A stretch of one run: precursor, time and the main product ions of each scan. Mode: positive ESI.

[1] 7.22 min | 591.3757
mz & Abundance \\
103.081 & 2 \\
117.097 & 2 \\
131.077 & 11 \\
133.093 & 1 \\
137.067 & 1 \\
189.119 & 1 \\
201.100 & 2 \\
230.121 & 2 \\
242.289 & 1 \\
259.140 & 1 \\
291.234 & 1 \\
327.183 & 1 \\
555.299 & 1 \\
555.366 & 30 \\
555.867 & 17 \\
556.310 & 1 \\
556.371 & 6 \\
556.868 & 2 \\
565.356 & 1 \\
589.311 & 1 \\
589.368 & 2 \\
591.375 & 100 \\

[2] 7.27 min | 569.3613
mz & Abundance \\
103.082 & 1 \\
117.096 & 3 \\
131.077 & 5 \\
142.945 & 2 \\
151.083 & 1 \\
165.098 & 2 \\
175.139 & 1 \\
201.101 & 1 \\
233.180 & 1 \\
242.286 & 1 \\
255.158 & 1 \\
259.143 & 1 \\
288.162 & 1 \\
361.184 & 1 \\
419.228 & 1 \\
487.318 & 1 \\
533.349 & 11 \\
533.851 & 8 \\
534.355 & 3 \\
534.852 & 1 \\
540.350 & 1 \\
569.362 & 100 \\

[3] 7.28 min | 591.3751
mz & Abundance \\
103.082 & 1 \\
117.097 & 2 \\
131.076 & 4 \\
141.024 & 2 \\
151.080 & 12 \\
152.084 & 2 \\
165.098 & 1 \\
175.079 & 3 \\
175.138 & 2 \\
176.083 & 1 \\
191.111 & 4 \\
201.100 & 1 \\
217.088 & 1 \\
291.088 & 1 \\
480.362 & 1 \\
555.306 & 1 \\
555.363 & 12 \\
555.865 & 7 \\
556.369 & 3 \\
562.367 & 2 \\
589.386 & 1 \\
591.375 & 100 \\

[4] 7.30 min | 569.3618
mz & Abundance \\
103.045 & 1 \\
117.097 & 3 \\
131.075 & 2 \\
142.946 & 3 \\
147.070 & 1 \\
165.094 & 1 \\
175.138 & 1 \\
233.177 & 1 \\
238.118 & 1 \\
259.142 & 1 \\
313.199 & 1 \\
361.189 & 1 \\
371.240 & 1 \\
389.250 & 1 \\
419.227 & 1 \\
447.292 & 1 \\
533.351 & 7 \\
533.852 & 4 \\
534.356 & 2 \\
540.356 & 3 \\
540.863 & 1 \\
569.361 & 100 \\

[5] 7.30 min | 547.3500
mz & Abundance \\
117.097 & 2 \\
131.076 & 2 \\
146.987 & 1 \\
175.137 & 2 \\
184.078 & 1 \\
230.122 & 1 \\
233.181 & 2 \\
236.082 & 1 \\
255.159 & 1 \\
259.144 & 1 \\
341.309 & 1 \\
433.236 & 1 \\
487.282 & 2 \\
505.324 & 2 \\
511.336 & 9 \\
511.842 & 5 \\
512.342 & 2 \\
518.345 & 2 \\
518.836 & 1 \\
523.329 & 2 \\
545.351 & 1 \\
547.348 & 100 \\

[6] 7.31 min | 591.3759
mz & Abundance \\
81.036 & 1 \\
87.050 & 1 \\
117.097 & 3 \\
131.076 & 3 \\
135.121 & 1 \\
151.081 & 9 \\
175.079 & 2 \\
175.137 & 2 \\
191.110 & 2 \\
205.131 & 1 \\
233.175 & 1 \\
247.101 & 1 \\
313.201 & 1 \\
405.213 & 2 \\
463.251 & 1 \\
555.365 & 5 \\
555.865 & 3 \\
556.365 & 3 \\
562.372 & 3 \\
563.387 & 2 \\
589.362 & 1 \\
591.374 & 100 \\

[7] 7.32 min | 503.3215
mz & Abundance \\
95.090 & 1 \\
117.080 & 2 \\
122.034 & 2 \\
131.075 & 6 \\
145.107 & 2 \\
174.097 & 1 \\
181.086 & 2 \\
192.056 & 2 \\
201.102 & 4 \\
230.121 & 2 \\
255.165 & 1 \\
313.199 & 2 \\
433.201 & 1 \\
461.269 & 2 \\
467.312 & 45 \\
467.811 & 31 \\
468.318 & 11 \\
468.813 & 2 \\
500.376 & 2 \\
501.356 & 4 \\
503.321 & 100 \\

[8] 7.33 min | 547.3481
mz & Abundance \\
103.045 & 1 \\
117.098 & 2 \\
131.076 & 2 \\
146.985 & 1 \\
175.138 & 2 \\
184.076 & 1 \\
233.181 & 1 \\
317.159 & 1 \\
375.199 & 1 \\
433.258 & 1 \\
487.285 & 2 \\
491.285 & 1 \\
505.329 & 1 \\
511.336 & 5 \\
511.793 & 1 \\
511.834 & 2 \\
512.339 & 1 \\
518.344 & 2 \\
518.848 & 2 \\
523.327 & 1 \\
541.339 & 1 \\
547.348 & 100 \\

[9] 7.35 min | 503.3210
mz & Abundance \\
107.093 & 2 \\
117.096 & 2 \\
118.039 & 2 \\
122.032 & 3 \\
131.076 & 6 \\
145.075 & 1 \\
145.107 & 1 \\
147.124 & 2 \\
171.122 & 2 \\
183.123 & 1 \\
201.104 & 2 \\
252.148 & 2 \\
371.242 & 1 \\
385.223 & 1 \\
457.278 & 1 \\
461.273 & 1 \\
467.312 & 37 \\
467.812 & 23 \\
468.315 & 11 \\
500.383 & 2 \\
501.353 & 4 \\
503.322 & 100 \\

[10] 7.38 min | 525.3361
mz & Abundance \\
86.102 & 2 \\
104.114 & 8 \\
117.095 & 2 \\
125.001 & 2 \\
131.075 & 3 \\
142.944 & 2 \\
184.078 & 51 \\
185.082 & 3 \\
341.309 & 6 \\
342.320 & 2 \\
447.257 & 2 \\
455.341 & 2 \\
489.327 & 6 \\
489.825 & 3 \\
496.335 & 3 \\
496.836 & 2 \\
506.361 & 2 \\
525.335 & 100 \\

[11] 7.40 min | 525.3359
mz & Abundance \\
86.103 & 2 \\
104.114 & 9 \\
117.097 & 3 \\
125.006 & 2 \\
142.946 & 2 \\
184.079 & 36 \\
185.083 & 2 \\
223.116 & 1 \\
258.113 & 1 \\
331.176 & 1 \\
341.308 & 5 \\
389.221 & 2 \\
447.267 & 2 \\
489.322 & 3 \\
496.331 & 4 \\
496.835 & 2 \\
505.302 & 1 \\
506.366 & 1 \\
525.335 & 100 \\

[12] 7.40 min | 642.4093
mz & Abundance \\
103.082 & 4 \\
117.098 & 2 \\
131.077 & 20 \\
165.097 & 13 \\
166.098 & 2 \\
172.953 & 2 \\
189.116 & 2 \\
199.023 & 3 \\
279.235 & 3 \\
403.226 & 2 \\
429.377 & 2 \\
465.374 & 2 \\
469.368 & 26 \\
470.372 & 6 \\
539.262 & 2 \\
542.250 & 2 \\
606.400 & 24 \\
606.898 & 13 \\
607.400 & 8 \\
607.912 & 2 \\
639.394 & 3 \\
642.409 & 100 \\

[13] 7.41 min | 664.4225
mz & Abundance \\
103.082 & 4 \\
117.098 & 3 \\
131.077 & 13 \\
132.082 & 2 \\
135.120 & 1 \\
201.100 & 1 \\
233.183 & 1 \\
259.136 & 1 \\
317.684 & 1 \\
346.277 & 1 \\
443.267 & 1 \\
523.282 & 1 \\
628.411 & 22 \\
628.914 & 13 \\
629.413 & 6 \\
661.458 & 2 \\
664.421 & 100 \\

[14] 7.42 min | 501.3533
mz & Abundance \\
122.034 & 3 \\
131.076 & 6 \\
155.091 & 4 \\
467.312 & 35 \\
467.814 & 25 \\
468.316 & 9 \\
477.340 & 4 \\
498.356 & 4 \\
499.329 & 11 \\
499.376 & 16 \\
501.357 & 100 \\

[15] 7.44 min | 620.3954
mz & Abundance \\
117.096 & 2 \\
131.077 & 16 \\
165.098 & 1 \\
175.137 & 1 \\
189.119 & 2 \\
194.116 & 2 \\
230.125 & 1 \\
259.144 & 1 \\
288.161 & 1 \\
305.204 & 1 \\
327.179 & 1 \\
353.205 & 1 \\
403.236 & 1 \\
540.008 & 1 \\
555.366 & 1 \\
584.387 & 26 \\
584.887 & 15 \\
585.390 & 6 \\
585.885 & 1 \\
617.421 & 2 \\
620.395 & 100 \\

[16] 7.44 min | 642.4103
mz & Abundance \\
89.067 & 2 \\
117.097 & 3 \\
131.076 & 13 \\
141.024 & 2 \\
165.097 & 30 \\
166.100 & 5 \\
175.138 & 2 \\
189.118 & 3 \\
199.024 & 4 \\
217.033 & 2 \\
230.123 & 2 \\
247.159 & 2 \\
341.125 & 2 \\
429.379 & 3 \\
468.357 & 2 \\
469.368 & 46 \\
470.372 & 11 \\
606.402 & 16 \\
606.905 & 13 \\
607.402 & 6 \\
607.914 & 2 \\
642.409 & 100 \\

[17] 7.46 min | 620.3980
mz & Abundance \\
99.086 & 1 \\
103.082 & 2 \\
117.099 & 2 \\
118.105 & 1 \\
131.077 & 8 \\
132.078 & 1 \\
165.094 & 2 \\
175.137 & 2 \\
189.114 & 1 \\
195.007 & 1 \\
233.181 & 1 \\
353.206 & 2 \\
371.209 & 1 \\
403.234 & 1 \\
584.386 & 15 \\
584.884 & 11 \\
585.386 & 5 \\
585.887 & 2 \\
591.393 & 1 \\
617.380 & 2 \\
618.426 & 1 \\
620.395 & 100 \\

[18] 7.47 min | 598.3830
mz & Abundance \\
95.095 & 1 \\
103.083 & 1 \\
117.097 & 1 \\
131.077 & 10 \\
133.110 & 1 \\
142.944 & 1 \\
155.042 & 1 \\
157.128 & 1 \\
175.139 & 1 \\
230.131 & 1 \\
247.154 & 1 \\
259.145 & 1 \\
279.237 & 1 \\
403.233 & 1 \\
403.359 & 1 \\
419.221 & 1 \\
562.371 & 16 \\
562.874 & 12 \\
563.375 & 8 \\
563.873 & 2 \\
596.334 & 1 \\
598.383 & 100 \\

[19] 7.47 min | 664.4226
mz & Abundance \\
103.045 & 2 \\
117.098 & 6 \\
131.075 & 4 \\
132.079 & 1 \\
133.093 & 2 \\
175.138 & 3 \\
233.183 & 1 \\
331.209 & 2 \\
346.278 & 2 \\
371.245 & 1 \\
628.411 & 6 \\
628.906 & 4 \\
629.407 & 2 \\
635.429 & 1 \\
635.914 & 2 \\
636.429 & 1 \\
661.365 & 1 \\
661.465 & 2 \\
662.388 & 1 \\
664.421 & 100 \\

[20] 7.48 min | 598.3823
mz & Abundance \\
59.059 & 1 \\
99.087 & 1 \\
103.045 & 1 \\
103.083 & 2 \\
115.082 & 1 \\
117.097 & 2 \\
131.076 & 6 \\
175.139 & 2 \\
201.101 & 1 \\
255.157 & 1 \\
313.206 & 1 \\
361.181 & 1 \\
371.239 & 1 \\
403.358 & 1 \\
562.372 & 16 \\
562.875 & 7 \\
563.374 & 4 \\
563.879 & 1 \\
569.376 & 1 \\
569.888 & 1 \\
595.283 & 1 \\
598.382 & 100 \\

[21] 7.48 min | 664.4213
mz & Abundance \\
87.052 & 3 \\
117.097 & 5 \\
131.076 & 4 \\
133.105 & 1 \\
157.127 & 1 \\
175.136 & 3 \\
189.120 & 2 \\
215.149 & 1 \\
233.175 & 1 \\
251.156 & 1 \\
377.179 & 1 \\
603.411 & 1 \\
609.336 & 1 \\
628.406 & 5 \\
628.911 & 2 \\
629.414 & 2 \\
635.417 & 1 \\
661.423 & 2 \\
661.454 & 3 \\
664.421 & 100 \\

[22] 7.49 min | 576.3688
mz & Abundance \\
59.059 & 1 \\
81.040 & 1 \\
103.082 & 2 \\
117.097 & 3 \\
131.075 & 8 \\
175.137 & 1 \\
201.106 & 2 \\
233.180 & 2 \\
259.137 & 1 \\
277.225 & 1 \\
327.176 & 1 \\
371.246 & 1 \\
375.213 & 1 \\
518.672 & 2 \\
540.360 & 17 \\
540.860 & 9 \\
541.357 & 4 \\
541.867 & 2 \\
547.873 & 1 \\
550.331 & 1 \\
576.369 & 100 \\

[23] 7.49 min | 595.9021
mz & Abundance \\
99.085 & 7 \\
103.044 & 8 \\
103.082 & 17 \\
117.098 & 17 \\
131.076 & 47 \\
151.080 & 9 \\
164.928 & 7 \\
175.140 & 21 \\
233.178 & 10 \\
255.160 & 11 \\
331.208 & 11 \\
389.259 & 7 \\
403.356 & 7 \\
419.224 & 7 \\
562.372 & 100 \\
562.873 & 52 \\
563.378 & 14 \\
569.383 & 13 \\
569.888 & 12 \\
593.355 & 9 \\
594.295 & 11 \\
594.351 & 9 \\

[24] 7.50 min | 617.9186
mz & Abundance \\
81.038 & 18 \\
103.082 & 20 \\
117.098 & 80 \\
131.075 & 73 \\
175.138 & 39 \\
189.116 & 19 \\
233.178 & 29 \\
291.217 & 19 \\
313.199 & 17 \\
347.166 & 22 \\
371.243 & 20 \\
405.214 & 29 \\
540.006 & 16 \\
579.348 & 16 \\
584.388 & 100 \\
584.883 & 70 \\
585.389 & 23 \\
591.394 & 51 \\
591.896 & 24 \\
614.409 & 30 \\
615.390 & 36 \\
616.344 & 18 \\

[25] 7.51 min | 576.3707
mz & Abundance \\
103.044 & 1 \\
103.083 & 2 \\
115.081 & 1 \\
117.097 & 3 \\
131.076 & 3 \\
135.123 & 1 \\
175.136 & 1 \\
201.101 & 1 \\
233.185 & 1 \\
375.208 & 1 \\
433.247 & 1 \\
540.357 & 10 \\
540.863 & 5 \\
541.366 & 2 \\
547.369 & 3 \\
547.872 & 1 \\
572.835 & 1 \\
573.368 & 1 \\
574.436 & 1 \\
576.369 & 100 \\

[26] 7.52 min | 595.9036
mz & Abundance \\
87.054 & 14 \\
99.086 & 14 \\
103.046 & 26 \\
117.097 & 55 \\
131.076 & 60 \\
147.070 & 15 \\
157.127 & 14 \\
175.140 & 48 \\
233.180 & 29 \\
303.145 & 14 \\
313.197 & 13 \\
331.211 & 16 \\
361.190 & 20 \\
371.240 & 19 \\
419.225 & 16 \\
562.373 & 100 \\
562.875 & 40 \\
569.384 & 39 \\
569.883 & 35 \\
593.343 & 25 \\
593.394 & 13 \\
594.357 & 20 \\

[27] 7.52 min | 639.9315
mz & Abundance \\
99.086 & 18 \\
117.097 & 59 \\
131.076 & 51 \\
147.070 & 18 \\
165.095 & 100 \\
175.139 & 55 \\
233.180 & 26 \\
313.201 & 25 \\
333.158 & 29 \\
391.194 & 17 \\
429.374 & 22 \\
469.368 & 46 \\
606.388 & 41 \\
606.900 & 36 \\
613.411 & 50 \\
613.905 & 40 \\
623.367 & 24 \\
636.421 & 99 \\
636.930 & 23 \\
637.428 & 15 \\
638.348 & 15 \\
638.407 & 15 \\

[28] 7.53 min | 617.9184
mz & Abundance \\
99.087 & 28 \\
103.046 & 33 \\
117.097 & 97 \\
131.076 & 63 \\
175.139 & 100 \\
233.178 & 22 \\
255.159 & 22 \\
289.131 & 23 \\
347.171 & 31 \\
389.252 & 27 \\
405.216 & 26 \\
406.215 & 24 \\
463.260 & 30 \\
579.336 & 39 \\
584.383 & 84 \\
584.890 & 77 \\
591.388 & 68 \\
591.897 & 55 \\
614.403 & 48 \\
614.912 & 27 \\
615.396 & 27 \\
616.352 & 23 \\

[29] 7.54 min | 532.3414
mz & Abundance \\
131.075 & 5 \\
230.122 & 2 \\
259.135 & 1 \\
447.299 & 2 \\
496.262 & 1 \\
496.333 & 41 \\
496.834 & 26 \\
497.339 & 8 \\
497.829 & 3 \\
529.338 & 2 \\
532.343 & 100 \\

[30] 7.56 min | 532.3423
mz & Abundance \\
103.080 & 2 \\
131.076 & 9 \\
175.140 & 1 \\
230.120 & 2 \\
313.193 & 1 \\
403.219 & 1 \\
467.311 & 1 \\
496.332 & 43 \\
496.836 & 35 \\
497.339 & 13 \\
505.338 & 1 \\
519.322 & 2 \\
529.368 & 2 \\
532.343 & 100 \\

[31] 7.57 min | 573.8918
mz & Abundance \\
103.045 & 42 \\
115.080 & 47 \\
117.098 & 90 \\
131.076 & 26 \\
157.127 & 25 \\
161.086 & 29 \\
175.137 & 97 \\
233.178 & 44 \\
255.160 & 39 \\
276.069 & 41 \\
313.204 & 33 \\
317.160 & 62 \\
375.199 & 94 \\
433.242 & 48 \\
434.245 & 27 \\
491.283 & 67 \\
540.364 & 97 \\
540.864 & 55 \\
547.371 & 100 \\
547.870 & 93 \\
549.324 & 50 \\
572.339 & 46 \\

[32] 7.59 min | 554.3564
mz & Abundance \\
117.096 & 4 \\
131.076 & 2 \\
175.139 & 2 \\
185.083 & 1 \\
233.183 & 2 \\
331.173 & 2 \\
389.210 & 2 \\
390.219 & 1 \\
447.292 & 2 \\
505.285 & 1 \\
518.345 & 5 \\
518.845 & 2 \\
519.337 & 1 \\
525.355 & 5 \\
525.859 & 3 \\
554.355 & 100 \\

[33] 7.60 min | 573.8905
mz & Abundance \\
87.051 & 28 \\
89.066 & 27 \\
103.045 & 51 \\
115.081 & 34 \\
117.097 & 100 \\
133.092 & 32 \\
145.107 & 21 \\
157.106 & 33 \\
161.086 & 26 \\
175.137 & 56 \\
371.244 & 44 \\
375.206 & 61 \\
389.252 & 36 \\
433.241 & 49 \\
491.284 & 32 \\
492.288 & 22 \\
540.359 & 77 \\
540.860 & 60 \\
547.365 & 91 \\
547.874 & 62 \\
549.326 & 46 \\
572.333 & 30 \\

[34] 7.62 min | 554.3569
mz & Abundance \\
117.061 & 1 \\
117.098 & 3 \\
133.091 & 1 \\
142.948 & 1 \\
157.130 & 1 \\
175.139 & 1 \\
313.202 & 1 \\
331.176 & 2 \\
389.220 & 1 \\
389.256 & 1 \\
447.260 & 1 \\
505.332 & 1 \\
518.344 & 4 \\
518.852 & 2 \\
519.343 & 1 \\
525.356 & 7 \\
525.854 & 2 \\
526.353 & 1 \\
526.860 & 1 \\
554.356 & 100 \\

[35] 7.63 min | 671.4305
mz & Abundance \\
103.081 & 4 \\
117.099 & 2 \\
131.077 & 16 \\
230.128 & 2 \\
233.180 & 2 \\
403.225 & 1 \\
443.258 & 2 \\
635.418 & 17 \\
635.922 & 17 \\
636.426 & 6 \\
636.922 & 2 \\
667.899 & 2 \\
668.417 & 2 \\
671.427 & 100 \\

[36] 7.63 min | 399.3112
mz & Abundance \\
123.051 & 10 \\
133.106 & 7 \\
135.124 & 5 \\
147.121 & 6 \\
149.138 & 8 \\
161.136 & 9 \\
163.155 & 5 \\
215.185 & 8 \\
399.310 & 100 \\

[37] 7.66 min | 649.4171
mz & Abundance \\
103.081 & 2 \\
117.097 & 4 \\
131.077 & 15 \\
133.088 & 2 \\
135.123 & 1 \\
175.137 & 2 \\
189.118 & 2 \\
230.124 & 1 \\
259.145 & 1 \\
335.258 & 2 \\
371.243 & 1 \\
470.367 & 2 \\
501.304 & 2 \\
613.407 & 14 \\
613.907 & 8 \\
614.406 & 6 \\
614.905 & 1 \\
646.388 & 1 \\
647.434 & 2 \\
649.418 & 100 \\

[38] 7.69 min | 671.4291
mz & Abundance \\
87.051 & 1 \\
103.047 & 1 \\
103.082 & 1 \\
117.098 & 4 \\
131.076 & 4 \\
157.111 & 1 \\
157.130 & 2 \\
175.137 & 4 \\
176.143 & 1 \\
233.183 & 3 \\
313.199 & 1 \\
389.254 & 1 \\
391.186 & 1 \\
447.289 & 1 \\
507.278 & 1 \\
565.326 & 1 \\
623.359 & 1 \\
635.413 & 3 \\
635.915 & 3 \\
636.424 & 1 \\
669.450 & 1 \\
671.429 & 100 \\

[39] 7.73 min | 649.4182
mz & Abundance \\
103.045 & 2 \\
115.081 & 1 \\
117.097 & 3 \\
131.075 & 2 \\
175.138 & 3 \\
186.129 & 1 \\
233.178 & 1 \\
313.203 & 1 \\
335.258 & 4 \\
347.169 & 2 \\
389.254 & 1 \\
405.210 & 2 \\
463.251 & 1 \\
521.290 & 1 \\
579.332 & 1 \\
613.403 & 2 \\
613.906 & 2 \\
620.419 & 2 \\
620.912 & 1 \\
621.416 & 1 \\
637.382 & 1 \\
649.417 & 100 \\

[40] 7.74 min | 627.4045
mz & Abundance \\
99.087 & 1 \\
103.046 & 1 \\
117.098 & 3 \\
131.077 & 1 \\
175.138 & 3 \\
233.180 & 1 \\
303.146 & 1 \\
313.196 & 1 \\
317.182 & 1 \\
335.193 & 1 \\
361.189 & 1 \\
389.257 & 1 \\
419.227 & 1 \\
477.269 & 2 \\
535.308 & 1 \\
545.368 & 1 \\
591.393 & 1 \\
591.899 & 1 \\
593.349 & 2 \\
598.400 & 3 \\
598.906 & 2 \\
627.403 & 100 \\

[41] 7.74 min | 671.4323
mz & Abundance \\
103.044 & 1 \\
115.084 & 1 \\
117.097 & 3 \\
131.077 & 2 \\
157.131 & 1 \\
175.140 & 3 \\
186.129 & 1 \\
233.183 & 2 \\
333.148 & 1 \\
348.289 & 1 \\
391.197 & 2 \\
429.286 & 1 \\
447.295 & 1 \\
449.240 & 2 \\
507.284 & 1 \\
565.318 & 2 \\
623.368 & 2 \\
635.402 & 1 \\
635.920 & 2 \\
642.428 & 2 \\
642.926 & 1 \\
671.429 & 100 \\

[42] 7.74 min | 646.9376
mz & Abundance \\
103.045 & 30 \\
117.098 & 73 \\
131.078 & 30 \\
157.109 & 20 \\
175.139 & 50 \\
233.179 & 23 \\
313.202 & 23 \\
331.228 & 18 \\
335.257 & 100 \\
336.261 & 21 \\
347.169 & 20 \\
389.258 & 21 \\
405.209 & 22 \\
471.391 & 30 \\
521.296 & 32 \\
579.345 & 22 \\
613.409 & 29 \\
613.901 & 23 \\
620.418 & 40 \\
637.384 & 24 \\
643.429 & 40 \\
643.933 & 17 \\

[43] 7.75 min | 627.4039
mz & Abundance \\
99.086 & 1 \\
103.046 & 2 \\
117.097 & 3 \\
147.071 & 1 \\
157.111 & 1 \\
175.139 & 2 \\
233.182 & 1 \\
255.159 & 1 \\
303.142 & 1 \\
313.205 & 1 \\
361.186 & 1 \\
389.251 & 1 \\
419.225 & 1 \\
477.270 & 2 \\
535.307 & 1 \\
591.393 & 1 \\
591.901 & 1 \\
593.354 & 1 \\
598.403 & 3 \\
598.903 & 2 \\
599.407 & 1 \\
627.403 & 100 \\

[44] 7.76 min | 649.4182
mz & Abundance \\
87.050 & 1 \\
117.098 & 4 \\
131.077 & 2 \\
157.109 & 1 \\
157.130 & 1 \\
175.139 & 2 \\
233.178 & 1 \\
313.202 & 1 \\
335.259 & 4 \\
347.173 & 1 \\
389.251 & 1 \\
405.210 & 2 \\
463.249 & 1 \\
471.384 & 5 \\
521.292 & 2 \\
579.342 & 1 \\
613.411 & 2 \\
620.411 & 1 \\
620.909 & 1 \\
637.378 & 3 \\
647.414 & 3 \\
649.416 & 100 \\

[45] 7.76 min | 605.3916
mz & Abundance \\
99.087 & 1 \\
103.044 & 1 \\
117.098 & 2 \\
131.076 & 1 \\
165.097 & 8 \\
166.099 & 1 \\
175.138 & 2 \\
233.180 & 2 \\
313.206 & 2 \\
375.202 & 2 \\
389.258 & 1 \\
431.391 & 1 \\
433.245 & 2 \\
491.283 & 1 \\
549.328 & 1 \\
569.376 & 2 \\
569.879 & 1 \\
576.389 & 2 \\
576.891 & 1 \\
602.394 & 1 \\
603.390 & 1 \\
605.391 & 100 \\

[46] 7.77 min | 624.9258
mz & Abundance \\
87.051 & 25 \\
99.087 & 32 \\
103.045 & 23 \\
117.098 & 100 \\
147.072 & 18 \\
175.138 & 63 \\
233.179 & 52 \\
303.145 & 21 \\
313.199 & 27 \\
361.184 & 46 \\
389.253 & 20 \\
419.225 & 32 \\
477.269 & 42 \\
505.332 & 20 \\
535.309 & 35 \\
591.387 & 43 \\
591.893 & 23 \\
598.405 & 48 \\
598.902 & 73 \\
599.409 & 20 \\
621.418 & 45 \\
622.030 & 70 \\

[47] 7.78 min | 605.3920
mz & Abundance \\
87.051 & 1 \\
103.045 & 1 \\
117.097 & 3 \\
157.108 & 1 \\
165.096 & 7 \\
166.100 & 1 \\
175.139 & 2 \\
291.221 & 1 \\
313.201 & 1 \\
317.158 & 1 \\
375.202 & 3 \\
431.386 & 1 \\
433.242 & 3 \\
491.284 & 1 \\
492.301 & 1 \\
549.325 & 1 \\
569.388 & 1 \\
569.882 & 1 \\
576.389 & 2 \\
576.892 & 2 \\
603.402 & 1 \\
605.390 & 100 \\

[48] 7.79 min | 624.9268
mz & Abundance \\
99.088 & 17 \\
103.044 & 32 \\
117.097 & 100 \\
131.076 & 25 \\
175.137 & 34 \\
233.180 & 45 \\
303.147 & 16 \\
313.201 & 25 \\
361.186 & 22 \\
389.257 & 21 \\
419.229 & 40 \\
477.268 & 27 \\
535.313 & 29 \\
540.000 & 18 \\
591.901 & 29 \\
593.354 & 39 \\
598.399 & 33 \\
598.908 & 44 \\
621.415 & 42 \\
621.919 & 21 \\
622.030 & 80 \\
623.374 & 24 \\

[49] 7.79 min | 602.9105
mz & Abundance \\
103.045 & 51 \\
117.097 & 100 \\
157.126 & 25 \\
161.089 & 31 \\
165.097 & 67 \\
175.138 & 80 \\
233.181 & 41 \\
313.196 & 23 \\
317.159 & 37 \\
331.220 & 22 \\
375.200 & 45 \\
433.240 & 41 \\
491.284 & 37 \\
492.289 & 31 \\
549.325 & 39 \\
569.379 & 24 \\
569.874 & 33 \\
576.386 & 90 \\
576.894 & 31 \\
599.367 & 23 \\
599.406 & 34 \\
601.364 & 46 \\

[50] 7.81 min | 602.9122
mz & Abundance \\
99.088 & 53 \\
103.045 & 64 \\
108.092 & 29 \\
117.096 & 49 \\
157.110 & 37 \\
161.087 & 37 \\
165.096 & 100 \\
175.138 & 33 \\
233.179 & 44 \\
255.159 & 30 \\
313.201 & 28 \\
331.211 & 40 \\
375.204 & 60 \\
433.240 & 50 \\
491.282 & 34 \\
549.319 & 51 \\
569.377 & 38 \\
569.877 & 41 \\
576.384 & 70 \\
576.881 & 54 \\
599.404 & 48 \\
601.345 & 29 \\

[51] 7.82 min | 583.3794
mz & Abundance \\
87.051 & 2 \\
99.086 & 1 \\
115.081 & 1 \\
117.060 & 2 \\
117.098 & 4 \\
131.075 & 2 \\
175.138 & 2 \\
313.205 & 2 \\
331.179 & 2 \\
389.215 & 3 \\
447.261 & 2 \\
505.295 & 2 \\
528.011 & 1 \\
528.349 & 1 \\
528.691 & 1 \\
547.367 & 3 \\
547.883 & 1 \\
554.376 & 4 \\
554.878 & 3 \\
555.395 & 2 \\
563.341 & 2 \\
583.378 & 100 \\

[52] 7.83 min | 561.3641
mz & Abundance \\
117.098 & 3 \\
131.076 & 8 \\
171.111 & 2 \\
389.262 & 2 \\
525.352 & 46 \\
525.851 & 24 \\
526.353 & 5 \\
526.855 & 5 \\
557.953 & 2 \\
558.024 & 14 \\
558.360 & 8 \\
558.695 & 7 \\
559.361 & 4 \\
561.364 & 100 \\

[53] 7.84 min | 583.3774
mz & Abundance \\
87.050 & 1 \\
99.087 & 2 \\
117.059 & 1 \\
117.098 & 4 \\
131.078 & 1 \\
157.126 & 1 \\
175.138 & 3 \\
313.167 & 1 \\
331.172 & 1 \\
389.214 & 4 \\
447.256 & 3 \\
505.300 & 2 \\
528.011 & 1 \\
545.369 & 1 \\
547.361 & 2 \\
547.875 & 1 \\
548.375 & 1 \\
554.376 & 8 \\
554.873 & 3 \\
555.374 & 1 \\
563.338 & 1 \\
583.377 & 100 \\

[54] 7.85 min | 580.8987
mz & Abundance \\
99.085 & 19 \\
117.098 & 56 \\
123.124 & 14 \\
175.140 & 36 \\
233.142 & 15 \\
233.180 & 25 \\
313.210 & 22 \\
331.199 & 24 \\
389.212 & 30 \\
389.251 & 22 \\
447.251 & 32 \\
447.292 & 18 \\
505.298 & 17 \\
547.357 & 16 \\
547.874 & 18 \\
554.372 & 100 \\
554.875 & 46 \\
555.391 & 19 \\
563.332 & 41 \\
577.354 & 16 \\
577.384 & 19 \\
579.354 & 22 \\

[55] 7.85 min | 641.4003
mz & Abundance \\
103.083 & 5 \\
117.100 & 6 \\
131.076 & 30 \\
165.097 & 3 \\
175.141 & 5 \\
233.177 & 4 \\
277.225 & 4 \\
331.224 & 5 \\
405.212 & 3 \\
463.261 & 3 \\
605.394 & 33 \\
605.892 & 22 \\
606.397 & 13 \\
606.897 & 4 \\
638.391 & 16 \\
638.895 & 11 \\
639.367 & 5 \\
639.416 & 4 \\
641.400 & 100 \\

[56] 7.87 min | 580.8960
mz & Abundance \\
99.087 & 17 \\
117.059 & 14 \\
117.098 & 51 \\
131.076 & 35 \\
157.112 & 14 \\
175.103 & 20 \\
175.140 & 25 \\
197.120 & 14 \\
233.180 & 28 \\
331.182 & 22 \\
389.217 & 44 \\
389.252 & 26 \\
447.258 & 31 \\
505.303 & 30 \\
506.300 & 19 \\
545.361 & 23 \\
547.368 & 21 \\
554.372 & 100 \\
554.874 & 57 \\
555.386 & 19 \\
563.352 & 22 \\
577.883 & 17 \\

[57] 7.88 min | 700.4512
mz & Abundance \\
103.045 & 1 \\
103.081 & 1 \\
115.080 & 1 \\
117.096 & 4 \\
118.100 & 1 \\
131.075 & 5 \\
157.108 & 1 \\
175.137 & 4 \\
207.129 & 1 \\
233.179 & 1 \\
313.206 & 1 \\
331.220 & 1 \\
391.194 & 1 \\
447.291 & 1 \\
565.316 & 1 \\
664.437 & 3 \\
664.930 & 3 \\
665.440 & 2 \\
671.450 & 2 \\
697.435 & 1 \\
698.908 & 1 \\
700.449 & 100 \\

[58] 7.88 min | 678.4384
mz & Abundance \\
103.081 & 1 \\
115.081 & 2 \\
117.098 & 5 \\
131.077 & 7 \\
157.126 & 1 \\
175.140 & 2 \\
189.114 & 1 \\
233.177 & 3 \\
405.206 & 1 \\
463.247 & 2 \\
521.292 & 2 \\
642.425 & 7 \\
642.919 & 5 \\
643.441 & 2 \\
649.434 & 1 \\
675.415 & 1 \\
676.419 & 2 \\
678.437 & 100 \\

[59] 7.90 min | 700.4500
mz & Abundance \\
103.045 & 1 \\
115.083 & 2 \\
117.098 & 5 \\
131.076 & 2 \\
157.110 & 2 \\
157.127 & 2 \\
158.079 & 1 \\
175.137 & 5 \\
233.180 & 2 \\
331.216 & 1 \\
333.155 & 1 \\
389.251 & 1 \\
391.196 & 1 \\
449.235 & 2 \\
507.279 & 1 \\
565.318 & 1 \\
623.362 & 2 \\
665.439 & 1 \\
671.450 & 2 \\
671.959 & 1 \\
681.401 & 2 \\
700.451 & 100 \\

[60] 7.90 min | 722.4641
mz & Abundance \\
81.038 & 1 \\
117.097 & 4 \\
157.110 & 2 \\
175.137 & 5 \\
180.093 & 1 \\
186.129 & 1 \\
233.179 & 2 \\
255.162 & 2 \\
313.203 & 1 \\
371.240 & 1 \\
377.183 & 2 \\
389.253 & 1 \\
435.225 & 2 \\
447.293 & 1 \\
493.260 & 2 \\
551.313 & 2 \\
609.348 & 2 \\
667.397 & 2 \\
668.401 & 1 \\
693.457 & 2 \\
720.504 & 1 \\
722.463 & 100 \\

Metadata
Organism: Mus musculus
Acquired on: impact
Material: feces
Extract: 50% methanol
Time: day 21 post-infection
Health: healthy
Latitude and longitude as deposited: 32.84 N, 117.26 W
Treatment: uninfected control
Infection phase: post
Method: LC-MS C18 positive ESI, maXis Impact
MassIVE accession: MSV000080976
